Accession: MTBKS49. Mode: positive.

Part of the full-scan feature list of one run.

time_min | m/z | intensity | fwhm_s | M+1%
17.50 | 813.483 | 1.8e2 | 4 | 46
17.50 | 569.415 | 1.8e2 | 5 | 36
17.50 | 818.573 | 1.6e2 | 4 | -
17.59 | 102.125 | 4.2e2 | 5 | 15
17.60 | 144.980 | 2.3e2 | 11 | -
17.60 | 103.956 | 1.4e2 | 11 | -
17.66 | 606.277 | 1.7e2 | 11 | -
17.74 | 429.366 | 2.6e2 | 5 | 46
17.80 | 754.534 | 9.4e2 | 2 | 43
17.80 | 893.479 | 8.7e2 | 2 | 44
17.80 | 935.535 | 5.8e2 | 2 | -
17.81 | 959.557 | 5.5e3 | 2 | 51
17.81 | 780.543 | 1.8e3 | 2 | 49
17.81 | 975.530 | 1.6e3 | 3 | 55
17.81 | 111.015 | 9.2e2 | 5 | -
17.81 | 613.474 | 7.8e2 | 4 | 48
17.81 | 756.545 | 7.7e2 | 2 | 50
17.81 | 732.554 | 7.3e2 | 3 | 45
17.81 | 1039.502 | 6.8e2 | 2 | -
17.81 | 933.510 | 6.3e2 | 3 | -
17.81 | 112.015 | 5.0e2 | 4 | 16
17.81 | 1041.501 | 4.7e2 | 2 | 53
17.81 | 954.596 | 4.3e2 | 2 | -
17.81 | 966.027 | 3.4e2 | 2 | 118
17.81 | 570.501 | 2.5e2 | 3 | -
17.81 | 1145.426 | 1.8e2 | 2 | -
17.81 | 615.491 | 1.5e2 | 3 | -
17.81 | 982.625 | 1.5e2 | 2 | -
17.81 | 111.521 | 1.4e2 | 5 | -
17.82 | 497.241 | 1.3e3 | 3 | 61
17.82 | 143.952 | 1.2e3 | 2 | -
17.82 | 100.506 | 1.1e3 | 6 | -
17.82 | 184.980 | 1.0e3 | 4 | -
17.82 | 498.242 | 8.6e2 | 3 | 56
17.82 | 291.884 | 7.1e2 | 2 | -
17.82 | 145.953 | 7.1e2 | 3 | -
17.82 | 250.859 | 6.2e2 | 2 | -
17.82 | 659.354 | 6.0e2 | 3 | 42
17.82 | 186.979 | 5.7e2 | 3 | 15
17.82 | 293.881 | 5.2e2 | 2 | -
